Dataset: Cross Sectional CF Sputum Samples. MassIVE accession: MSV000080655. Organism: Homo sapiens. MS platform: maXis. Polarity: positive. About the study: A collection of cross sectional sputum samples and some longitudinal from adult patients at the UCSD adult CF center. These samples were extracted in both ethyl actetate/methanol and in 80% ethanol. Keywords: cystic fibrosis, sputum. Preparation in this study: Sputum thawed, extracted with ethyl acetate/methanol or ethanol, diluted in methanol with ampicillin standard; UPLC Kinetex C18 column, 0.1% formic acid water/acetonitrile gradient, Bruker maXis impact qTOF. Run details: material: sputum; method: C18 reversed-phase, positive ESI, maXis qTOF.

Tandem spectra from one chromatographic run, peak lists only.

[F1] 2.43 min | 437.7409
(381.233 130)
(380.228 407)
(374.237 122)
(285.179 116)
(283.177 259)
(244.126 342)
(234.144 113)
(224.136 109)
(186.126 273)
(156.088 113)
(155.082 999)
(129.101 120)
(127.086 692)
(126.054 259)

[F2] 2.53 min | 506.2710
(486.244 412)
(429.238 286)
(422.217 201)
(401.239 204)
(381.211 211)
(252.133 405)
(245.112 380)
(244.127 942)
(227.103 273)
(186.126 273)
(155.079 999)
(147.081 209)
(129.101 253)
(127.087 798)

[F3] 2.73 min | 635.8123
(633.349 154)
(560.288 124)
(526.266 146)
(439.225 128)
(438.235 159)
(425.192 130)
(398.202 124)
(354.176 214)
(349.185 150)
(252.131 150)
(244.126 999)
(197.091 124)
(195.115 132)
(147.072 229)

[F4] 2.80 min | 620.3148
(523.249 782)
(515.130 683)
(474.244 712)
(473.210 722)
(472.653 742)
(466.275 762)
(464.288 673)
(441.700 693)
(425.233 673)
(298.099 673)
(284.863 663)
(250.093 999)
(244.131 999)
(217.093 693)

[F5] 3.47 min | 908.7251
(900.929 73)
(876.736 78)
(863.905 76)
(738.789 80)
(654.180 78)
(586.259 74)
(581.206 71)
(569.234 88)
(546.243 82)
(326.148 125)
(204.106 74)
(203.100 999)
(188.065 80)
(78.915 76)

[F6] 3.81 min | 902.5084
(902.501 999)
(834.373 138)
(702.819 126)
(620.173 158)
(584.258 126)
(546.277 138)
(385.200 132)
(302.173 130)
(229.160 130)
(227.124 140)
(225.119 130)
(204.080 128)
(169.070 138)
(130.937 162)

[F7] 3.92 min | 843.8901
(833.889 136)
(779.450 210)
(655.811 130)
(605.278 130)
(584.311 243)
(583.304 647)
(378.224 124)
(366.128 175)
(356.165 124)
(229.154 999)
(211.136 130)
(204.084 136)
(186.069 138)
(86.098 130)

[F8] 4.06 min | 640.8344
(571.826 108)
(568.224 108)
(533.313 161)
(444.238 123)
(323.174 149)
(264.139 152)
(263.181 107)
(263.137 999)
(229.178 137)
(229.154 213)
(229.121 123)
(215.140 122)
(208.111 111)
(120.084 142)

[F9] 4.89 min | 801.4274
(704.346 222)
(683.350 201)
(682.361 243)
(668.774 180)
(654.353 217)
(537.264 187)
(508.222 175)
(486.232 299)
(482.038 177)
(458.249 275)
(373.150 238)
(230.156 397)
(229.155 999)
(171.098 173)

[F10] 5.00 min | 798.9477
(704.343 140)
(682.401 151)
(682.344 220)
(651.354 137)
(486.235 127)
(464.194 108)
(459.249 110)
(302.146 128)
(291.233 108)
(230.159 108)
(229.152 999)
(221.075 113)
(175.031 117)
(169.134 246)

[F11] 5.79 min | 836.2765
(629.860 135)
(608.403 133)
(538.910 125)
(478.201 153)
(459.269 120)
(439.203 131)
(437.191 999)
(379.129 135)
(375.696 142)
(349.026 127)
(233.083 140)
(118.089 127)
(88.040 120)
(84.076 133)

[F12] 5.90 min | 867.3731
(784.958 102)
(756.891 130)
(725.990 134)
(455.165 293)
(454.164 171)
(453.255 228)
(453.169 999)
(438.197 234)
(437.193 299)
(417.220 125)
(359.242 115)
(260.964 109)
(204.067 102)
(184.109 107)

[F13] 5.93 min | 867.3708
(646.285 95)
(502.271 95)
(456.184 93)
(454.163 285)
(453.169 999)
(437.195 138)
(421.298 101)
(417.809 97)
(411.087 90)
(350.744 101)
(276.220 103)
(224.904 90)
(136.006 95)
(120.080 100)

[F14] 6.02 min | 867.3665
(780.185 56)
(589.854 54)
(531.280 52)
(490.280 140)
(455.285 65)
(455.165 233)
(454.167 311)
(453.165 999)
(438.195 73)
(437.187 178)
(394.296 52)
(363.963 54)
(256.821 52)
(230.055 50)

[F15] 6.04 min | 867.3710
(659.119 35)
(527.859 34)
(456.172 49)
(455.168 212)
(454.249 57)
(454.172 301)
(453.166 999)
(452.905 33)
(437.189 37)
(431.211 35)
(401.227 31)
(386.856 31)
(121.076 35)
(119.082 36)

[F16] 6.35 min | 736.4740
(516.304 90)
(441.296 66)
(440.192 66)
(439.198 102)
(438.197 410)
(437.192 999)
(389.822 65)
(361.265 84)
(351.213 64)
(311.126 91)
(303.120 71)
(300.124 64)
(247.178 66)
(184.071 131)

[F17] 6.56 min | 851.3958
(694.789 32)
(672.677 33)
(542.332 31)
(521.162 34)
(519.321 30)
(518.319 106)
(459.238 40)
(440.661 32)
(439.202 127)
(438.195 305)
(437.193 999)
(380.171 31)
(158.073 29)
(104.105 38)

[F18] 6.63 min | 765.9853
(763.012 81)
(634.097 84)
(568.327 82)
(520.318 124)
(519.323 333)
(518.322 999)
(496.344 144)
(475.080 87)
(461.256 103)
(460.246 78)
(459.241 267)
(454.293 86)
(184.072 256)
(123.072 91)

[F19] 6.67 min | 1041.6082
(820.045 87)
(569.338 118)
(519.326 293)
(518.319 999)
(496.336 222)
(488.379 84)
(459.238 104)
(401.760 101)
(240.106 97)
(216.139 82)
(185.108 96)
(184.073 80)
(104.108 122)
(104.075 103)

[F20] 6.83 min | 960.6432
(544.340 81)
(524.362 43)
(524.293 78)
(523.354 299)
(522.352 999)
(519.314 86)
(518.316 143)
(508.285 57)
(481.312 48)
(480.306 76)
(460.289 46)
(439.296 56)
(438.295 302)
(184.077 75)

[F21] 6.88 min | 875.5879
(545.335 95)
(544.333 621)
(508.286 97)
(485.262 108)
(440.301 119)
(439.299 415)
(438.295 999)
(422.287 99)
(420.301 91)
(364.249 99)
(266.281 167)
(198.054 116)
(184.078 103)
(104.107 132)

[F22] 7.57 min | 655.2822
(637.262 186)
(510.282 363)
(503.198 200)
(432.204 200)
(316.133 401)
(295.147 380)
(294.149 999)
(283.118 221)
(201.066 189)
(184.075 180)
(167.972 180)
(133.086 189)
(129.072 218)
(115.054 215)

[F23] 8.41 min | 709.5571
(529.387 119)
(528.458 174)
(435.236 106)
(380.282 182)
(379.338 106)
(379.279 837)
(355.269 98)
(354.265 407)
(353.326 101)
(353.266 999)
(352.794 143)
(338.280 129)
(184.073 595)
(119.022 113)

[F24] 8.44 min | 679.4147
(679.418 999)
(564.340 51)
(495.411 78)
(481.209 46)
(352.212 50)
(349.216 139)
(341.322 50)
(324.203 46)
(317.891 54)
(278.185 54)
(268.130 130)
(232.070 46)
(184.070 133)
(101.057 57)

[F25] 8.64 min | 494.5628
(494.563 999)
(475.466 76)
(441.204 66)
(363.172 189)
(322.346 72)
(312.063 84)
(307.107 115)
(267.176 71)
(251.042 72)
(226.098 65)
(224.999 70)
(194.019 93)
(98.983 75)
(85.101 70)

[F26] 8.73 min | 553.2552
(553.256 999)
(419.186 359)
(419.072 163)
(401.230 125)
(337.103 116)
(283.080 118)
(231.099 122)
(195.122 118)
(184.071 122)
(162.057 153)
(135.040 153)
(133.086 157)
(132.104 127)
(84.057 120)

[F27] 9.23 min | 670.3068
(656.276 217)
(655.290 264)
(654.287 529)
(653.361 140)
(653.286 999)
(599.220 176)
(598.223 584)
(597.216 910)
(541.166 310)
(409.061 500)
(329.102 308)
(225.131 147)
(184.074 504)
(62.040 166)

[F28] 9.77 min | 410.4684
(410.468 999)
(386.082 144)
(301.148 135)
(275.120 135)
(266.101 142)
(200.114 175)
(189.015 161)
(186.221 142)
(131.947 135)
(105.069 137)
(105.002 144)
(95.083 182)
(90.980 139)
(89.060 137)

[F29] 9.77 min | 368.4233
(368.422 999)
(356.425 80)
(352.354 86)
(337.275 114)
(324.320 110)
(262.201 86)
(249.192 106)
(227.085 155)
(219.048 90)
(176.996 110)
(176.103 86)
(159.087 97)
(146.097 106)
(95.085 99)

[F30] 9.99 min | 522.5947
(522.593 999)
(520.580 258)
(465.236 154)
(270.273 261)
(246.267 173)
(243.129 158)
(221.124 178)
(216.939 171)
(190.922 166)
(184.074 144)
(177.089 224)
(155.007 156)
(135.003 149)
(128.864 173)
